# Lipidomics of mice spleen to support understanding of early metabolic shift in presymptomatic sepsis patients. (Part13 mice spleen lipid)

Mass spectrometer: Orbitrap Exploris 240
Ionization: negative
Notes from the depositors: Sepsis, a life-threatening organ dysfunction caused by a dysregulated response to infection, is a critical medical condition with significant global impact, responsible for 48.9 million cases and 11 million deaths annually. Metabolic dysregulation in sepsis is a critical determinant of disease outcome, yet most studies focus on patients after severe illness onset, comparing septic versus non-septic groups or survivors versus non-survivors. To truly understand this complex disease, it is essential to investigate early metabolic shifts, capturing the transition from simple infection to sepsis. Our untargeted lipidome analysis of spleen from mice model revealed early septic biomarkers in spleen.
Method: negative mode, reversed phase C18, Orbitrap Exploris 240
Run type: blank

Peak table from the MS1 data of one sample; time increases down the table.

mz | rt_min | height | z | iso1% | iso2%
427.862 | 19.49 | 3.1e4 | - | - | -
789.790 | 19.49 | 3.0e4 | - | - | -
498.784 | 19.49 | 2.6e4 | - | - | -
492.821 | 19.50 | 2.8e4 | - | - | -
495.849 | 19.50 | 2.5e4 | - | - | -
702.877 | 19.50 | 2.2e4 | - | - | -
369.904 | 19.51 | 2.6e4 | - | - | -
344.998 | 19.51 | 2.1e4 | - | - | -
365.140 | 19.52 | 5.4e4 | - | - | -
776.812 | 19.52 | 3.4e4 | - | - | -
303.913 | 19.52 | 3.3e4 | - | - | -
612.848 | 19.52 | 3.0e4 | - | - | -
573.866 | 19.52 | 2.4e4 | - | - | -
354.848 | 19.52 | 2.3e4 | - | - | -
460.865 | 19.52 | 2.2e4 | - | - | -
505.878 | 19.52 | 2.1e4 | - | - | -
233.930 | 19.54 | 3.2e4 | - | - | -
788.778 | 19.54 | 2.7e4 | - | - | -
323.997 | 19.54 | 2.5e4 | - | - | -
254.917 | 19.54 | 2.5e4 | - | - | -
288.937 | 19.54 | 2.4e4 | - | - | -
236.930 | 19.54 | 2.2e4 | - | - | -
543.162 | 19.55 | 3.3e4 | - | - | -
659.825 | 19.55 | 3.3e4 | - | - | -
856.766 | 19.56 | 3.0e4 | - | - | -
637.833 | 19.56 | 2.6e4 | - | - | -
514.164 | 19.56 | 2.6e4 | - | - | -
440.889 | 19.56 | 2.2e4 | - | - | -
626.252 | 19.57 | 2.7e4 | - | - | -
203.060 | 19.57 | 2.2e4 | - | - | -
424.833 | 19.58 | 2.4e4 | - | - | -
242.176 | 19.59 | 2.8e4 | - | - | -
660.841 | 19.59 | 2.6e4 | - | - | -
560.809 | 19.59 | 2.5e4 | - | - | -
250.965 | 19.59 | 2.5e4 | - | - | -
358.860 | 19.59 | 2.4e4 | - | - | -
589.901 | 19.60 | 3.5e4 | - | - | -
779.825 | 19.60 | 2.6e4 | - | - | -
478.944 | 19.60 | 2.5e4 | - | - | -
825.825 | 19.60 | 2.3e4 | - | - | -
